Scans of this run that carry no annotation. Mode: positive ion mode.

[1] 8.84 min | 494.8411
133.0847 ... 100.0 / 144.0761 ... 89.3 / 166.0919 ... 45.9 / 177.1126 ... 83.3 / 221.1389 ... 34.6 / 333.1840 ... 78.0 / 375.2031 ... 39.0 / 377.2159 ... 52.5 / 481.2659 ... 36.2

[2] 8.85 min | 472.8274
133.0861 ... 100.0 / 144.0784 ... 87.2 / 166.0883 ... 32.3 / 177.1138 ... 93.7 / 188.1004 ... 37.1 / 221.1354 ... 32.0 / 289.1614 ... 45.8 / 333.1880 ... 58.7 / 375.1894 ... 40.4 / 377.2139 ... 53.3 / 378.2293 ... 50.0 / 391.2021 ... 43.7 / 400.2788 ... 37.1 / 419.2182 ... 32.9 / 421.2303 ... 38.0 / 437.2321 ... 32.0 / 443.3032 ... 36.5 / 463.2552 ... 34.1

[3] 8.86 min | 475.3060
133.0858 ... 6.7 / 144.0776 ... 5.0 / 166.0908 ... 3.7 / 217.1039 ... 4.2 / 221.1369 ... 3.2 / 333.1868 ... 8.2 / 377.2137 ... 3.4 / 421.2470 ... 5.1 / 472.2913 ... 4.5 / 472.7992 ... 4.6 / 473.3479 ... 11.7 / 473.4225 ... 3.9 / 475.3051 ... 100.0

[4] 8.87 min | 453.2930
124.0806 ... 4.3 / 133.0864 ... 6.1 / 177.1109 ... 7.5 / 217.0999 ... 6.4 / 333.1909 ... 11.4 / 377.2174 ... 4.3 / 450.7838 ... 9.6 / 453.2927 ... 100.0

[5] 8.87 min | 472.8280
133.0853 ... 100.0 / 144.0774 ... 69.4 / 177.1102 ... 62.9 / 333.1883 ... 29.2 / 377.2188 ... 53.5 / 419.2290 ... 44.2

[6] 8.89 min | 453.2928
133.0875 ... 4.4 / 177.1113 ... 7.5 / 218.1105 ... 3.9 / 333.1893 ... 10.6 / 375.1968 ... 4.4 / 437.2353 ... 4.6 / 450.2913 ... 5.1 / 450.7928 ... 8.8 / 453.2919 ... 100.0

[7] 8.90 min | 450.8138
133.0837 ... 21.0 / 177.1102 ... 15.6 / 233.0768 ... 22.8 / 289.1582 ... 13.7 / 333.1843 ... 37.3 / 369.2983 ... 100.0 / 370.2987 ... 33.9 / 375.1967 ... 13.3 / 377.2079 ... 22.1

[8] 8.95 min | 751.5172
751.5179 ... 100.0

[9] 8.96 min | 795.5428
795.5426 ... 100.0

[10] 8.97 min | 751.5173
177.1129 ... 0.6 / 751.5169 ... 100.0

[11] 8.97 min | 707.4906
705.5508 ... 0.6 / 707.4914 ... 100.0

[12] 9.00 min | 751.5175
751.5153 ... 100.0

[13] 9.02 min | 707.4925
133.0864 ... 1.0 / 707.4905 ... 100.0

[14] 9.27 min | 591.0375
133.0841 ... 7.7 / 144.0757 ... 12.6 / 177.1099 ... 6.9 / 188.1009 ... 9.6 / 283.2617 ... 100.0 / 284.2654 ... 11.4 / 333.1898 ... 7.0 / 393.2074 ... 5.6 / 589.4257 ... 12.4

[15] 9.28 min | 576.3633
133.0854 ... 13.3 / 139.0343 ... 5.6 / 144.0756 ... 14.8 / 166.0896 ... 7.0 / 177.1113 ... 13.0 / 188.1034 ... 8.0 / 196.0824 ... 6.2 / 283.2627 ... 100.0 / 284.2679 ... 28.8 / 333.1850 ... 9.5 / 377.2113 ... 8.6 / 393.2088 ... 6.7 / 421.2448 ... 7.4 / 455.2882 ... 8.1 / 523.2731 ... 8.3 / 569.3162 ... 6.2

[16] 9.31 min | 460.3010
133.0844 ... 11.9 / 177.1160 ... 14.9 / 333.1878 ... 17.7 / 460.3011 ... 100.0

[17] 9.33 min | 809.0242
133.0853 ... 9.0 / 144.0773 ... 5.6 / 166.0903 ... 5.9 / 177.1100 ... 12.8 / 178.1171 ... 4.4 / 221.1396 ... 5.9 / 283.2617 ... 100.0 / 284.2674 ... 25.5 / 377.2137 ... 5.5 / 421.2367 ... 4.7

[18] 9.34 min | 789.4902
133.0878 ... 13.8 / 144.0796 ... 6.3 / 166.0890 ... 6.9 / 177.1151 ... 8.3 / 210.1175 ... 5.6 / 232.1284 ... 7.7 / 283.2630 ... 84.0 / 284.2672 ... 21.3 / 285.2710 ... 6.8 / 377.2127 ... 6.9 / 789.4866 ... 100.0

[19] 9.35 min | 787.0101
133.0839 ... 15.9 / 144.0766 ... 8.3 / 166.0939 ... 5.2 / 175.0968 ... 8.7 / 177.1134 ... 6.9 / 188.1010 ... 13.5 / 210.1178 ... 4.7 / 221.1363 ... 7.4 / 265.1667 ... 5.8 / 283.2627 ... 100.0 / 284.2650 ... 21.5 / 333.1869 ... 10.0 / 422.2529 ... 5.2 / 745.4169 ... 5.8

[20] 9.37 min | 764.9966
133.0870 ... 14.4 / 144.0770 ... 4.2 / 166.0897 ... 16.4 / 177.1105 ... 9.5 / 188.1041 ... 4.4 / 221.1343 ... 3.8 / 232.1309 ... 4.9 / 283.2618 ... 100.0 / 284.2675 ... 22.9 / 285.2675 ... 5.8

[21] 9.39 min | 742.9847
133.0850 ... 15.4 / 144.0761 ... 8.2 / 166.0894 ... 10.4 / 177.1124 ... 5.5 / 188.1021 ... 5.4 / 221.1420 ... 5.3 / 254.1391 ... 5.5 / 281.2381 ... 7.6 / 283.2627 ... 100.0 / 284.2635 ... 31.7 / 285.2703 ... 4.8

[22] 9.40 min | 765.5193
133.0844 ... 26.4 / 144.0728 ... 16.9 / 188.1056 ... 28.4 / 283.2638 ... 100.0

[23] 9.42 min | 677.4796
283.2642 ... 4.5 / 677.4800 ... 100.0

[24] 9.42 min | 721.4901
133.0895 ... 8.3 / 144.0752 ... 15.4 / 283.2621 ... 100.0 / 284.2670 ... 25.0 / 377.2181 ... 6.7 / 543.3547 ... 7.6

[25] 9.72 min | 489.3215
144.0788 ... 6.2 / 166.0871 ... 7.8 / 177.1122 ... 7.0 / 178.1146 ... 5.3 / 333.1856 ... 5.7 / 375.1944 ... 7.0 / 377.2163 ... 10.0 / 471.3310 ... 5.6 / 481.2639 ... 9.2 / 486.3161 ... 4.8 / 487.3571 ... 5.9 / 489.3208 ... 100.0

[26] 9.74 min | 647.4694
133.0883 ... 3.4 / 647.4688 ... 100.0

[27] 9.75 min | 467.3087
144.0772 ... 7.0 / 333.1893 ... 6.1 / 467.3101 ... 100.0

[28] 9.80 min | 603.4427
601.4149 ... 2.2 / 603.4429 ... 100.0

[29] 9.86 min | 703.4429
133.0869 ... 14.3 / 144.0756 ... 13.1 / 166.0927 ... 9.9 / 177.1111 ... 9.0 / 188.0987 ... 5.6 / 221.1420 ... 8.0 / 265.1700 ... 5.5 / 311.2947 ... 100.0 / 312.2975 ... 26.7 / 377.2185 ... 5.7 / 675.3933 ... 6.3

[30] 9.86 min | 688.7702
102.0686 ... 5.2 / 133.0863 ... 30.8 / 144.0770 ... 17.8 / 166.0895 ... 9.5 / 175.0934 ... 8.5 / 177.1114 ... 28.4 / 188.1030 ... 7.4 / 221.1396 ... 6.2 / 265.1659 ... 7.2 / 287.1507 ... 7.5 / 311.2935 ... 100.0 / 312.2945 ... 29.2 / 313.3050 ... 7.1 / 321.2318 ... 7.3 / 333.1880 ... 6.1 / 377.2130 ... 10.4 / 421.2427 ... 11.1 / 685.2648 ... 5.5

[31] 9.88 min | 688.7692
133.0858 ... 15.4 / 144.0786 ... 9.9 / 166.0901 ... 9.4 / 177.1126 ... 27.4 / 221.1352 ... 8.6 / 309.1897 ... 5.8 / 311.2932 ... 100.0 / 312.2974 ... 17.7 / 333.1842 ... 8.3 / 377.2138 ... 8.1 / 421.2373 ... 7.8 / 657.3698 ... 5.6 / 686.5403 ... 6.3

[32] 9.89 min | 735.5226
311.2874 ... 1.8 / 735.5204 ... 100.0

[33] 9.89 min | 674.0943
109.1011 ... 3.4 / 133.0864 ... 7.9 / 144.0762 ... 8.4 / 155.0995 ... 3.9 / 166.0892 ... 8.1 / 177.1119 ... 11.5 / 188.1016 ... 5.5 / 232.1291 ... 4.2 / 311.2933 ... 100.0 / 312.2986 ... 15.7 / 313.3017 ... 4.8 / 333.1853 ... 3.3 / 375.2003 ... 3.4 / 377.2193 ... 3.6 / 419.2213 ... 2.7 / 421.2448 ... 5.6 / 499.3256 ... 3.4 / 672.4328 ... 16.7

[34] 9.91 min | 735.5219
735.5253 ... 100.0

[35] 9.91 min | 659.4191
102.0683 ... 3.7 / 124.0810 ... 3.3 / 133.0868 ... 11.1 / 144.0768 ... 11.6 / 166.0888 ... 7.4 / 177.1101 ... 10.3 / 188.1020 ... 7.7 / 210.1187 ... 3.9 / 232.1309 ... 4.5 / 243.1199 ... 3.0 / 311.2942 ... 100.0 / 312.2966 ... 24.2 / 333.1876 ... 5.1 / 377.2146 ... 8.3 / 421.2429 ... 6.4 / 457.2730 ... 3.6 / 569.3104 ... 3.1 / 639.3642 ... 3.5

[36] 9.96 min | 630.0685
102.0686 ... 8.1 / 133.0878 ... 9.7 / 134.0896 ... 4.4 / 144.0765 ... 13.7 / 166.0877 ... 8.2 / 177.1109 ... 15.6 / 188.1033 ... 11.5 / 283.2603 ... 10.4 / 284.2661 ... 4.3 / 311.2930 ... 100.0 / 312.2974 ... 36.9 / 333.1903 ... 8.2 / 377.2130 ... 12.6 / 393.2037 ... 4.2 / 421.2476 ... 8.9 / 457.2729 ... 4.6 / 613.3411 ... 5.9 / 628.4048 ... 25.3

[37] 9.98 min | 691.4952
690.7328 ... 2.9 / 691.4907 ... 100.0

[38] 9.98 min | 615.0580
133.0860 ... 14.7 / 144.0758 ... 11.4 / 166.0878 ... 5.2 / 177.1132 ... 6.8 / 188.1010 ... 8.5 / 232.1256 ... 4.1 / 289.1494 ... 5.0 / 311.2930 ... 100.0 / 312.2974 ... 17.3 / 375.2040 ... 3.9 / 377.2141 ... 6.9 / 421.2399 ... 7.3 / 422.2421 ... 6.0 / 485.3059 ... 4.6 / 513.3378 ... 5.3 / 569.3127 ... 4.0

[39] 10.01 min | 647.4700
647.4706 ... 100.0

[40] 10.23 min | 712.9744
133.0876 ... 7.1 / 144.0730 ... 8.9 / 166.0914 ... 5.5 / 177.1119 ... 7.3 / 188.1036 ... 9.8 / 311.2934 ... 100.0 / 312.2972 ... 32.9 / 313.3015 ... 5.1 / 333.1856 ... 5.8 / 377.2171 ... 5.6 / 421.2401 ... 6.5

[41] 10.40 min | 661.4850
661.4865 ... 100.0

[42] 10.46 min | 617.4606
617.2283 ... 1.1 / 617.4600 ... 100.0

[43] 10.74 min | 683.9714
133.0869 ... 70.3 / 144.0763 ... 100.0 / 166.0890 ... 66.0 / 177.1100 ... 54.0 / 188.1022 ... 90.3 / 221.1373 ... 45.4 / 311.2875 ... 46.0 / 333.1926 ... 61.1

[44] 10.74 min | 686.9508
144.0755 ... 6.1 / 166.0902 ... 7.3 / 377.2138 ... 5.9 / 421.2373 ... 6.2 / 686.9530 ... 100.0

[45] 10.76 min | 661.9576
133.0871 ... 77.1 / 144.0744 ... 39.0 / 166.0870 ... 51.1 / 177.1115 ... 52.6 / 210.1109 ... 38.7 / 221.1374 ... 53.1 / 333.1873 ... 30.8 / 421.2359 ... 31.1 / 659.4677 ... 100.0

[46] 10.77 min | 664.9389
177.1125 ... 10.3 / 188.1009 ... 8.6 / 333.1907 ... 11.0 / 377.2227 ... 9.8 / 664.9332 ... 100.0

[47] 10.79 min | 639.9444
133.0862 ... 52.3 / 144.0767 ... 100.0 / 166.0903 ... 53.0 / 177.1082 ... 38.0 / 221.1373 ... 38.8 / 421.2420 ... 49.5

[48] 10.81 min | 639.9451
133.0857 ... 28.6 / 144.0755 ... 52.5 / 166.0903 ... 51.0 / 177.1136 ... 100.0 / 188.1031 ... 29.3 / 333.1898 ... 36.1 / 377.2145 ... 48.1 / 421.2462 ... 28.8 / 463.2472 ... 26.8 / 469.3458 ... 27.5 / 471.3388 ... 26.4

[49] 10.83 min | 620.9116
133.0838 ... 6.5 / 144.0776 ... 10.0 / 177.1138 ... 17.6 / 221.1392 ... 5.9 / 377.2172 ... 6.9 / 620.9099 ... 100.0

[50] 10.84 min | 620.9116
166.0907 ... 6.7 / 177.1147 ... 12.1 / 377.2143 ... 9.1 / 378.2282 ... 6.4 / 617.4548 ... 7.7 / 620.9122 ... 100.0

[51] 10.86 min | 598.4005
133.0850 ... 7.3 / 144.0754 ... 10.8 / 166.0887 ... 7.5 / 177.1112 ... 3.9 / 188.1034 ... 4.3 / 333.1866 ... 6.8 / 377.2141 ... 7.7 / 419.2160 ... 4.0 / 469.3529 ... 4.7 / 569.3097 ... 3.8 / 598.3962 ... 100.0

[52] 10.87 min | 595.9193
133.0866 ... 100.0 / 144.0781 ... 82.6 / 155.0929 ... 28.9 / 166.0879 ... 31.6 / 177.1159 ... 90.2 / 178.1061 ... 31.9 / 188.1023 ... 44.7 / 232.1297 ... 35.4 / 375.1953 ... 34.1 / 377.2212 ... 36.0

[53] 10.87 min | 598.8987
133.0839 ... 10.8 / 177.1119 ... 17.0 / 598.8974 ... 100.0

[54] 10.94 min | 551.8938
133.0862 ... 100.0 / 144.0775 ... 34.1 / 166.0879 ... 43.2 / 177.1100 ... 60.4 / 188.1028 ... 31.4 / 261.1339 ... 33.3 / 421.2379 ... 39.3

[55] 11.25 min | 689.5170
689.5155 ... 100.0

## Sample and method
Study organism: Homo sapiens
Mass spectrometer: maXis
Material: child mattress dust
Health: asthma
Title: Mattress Dust
Keywords: asthma
Repository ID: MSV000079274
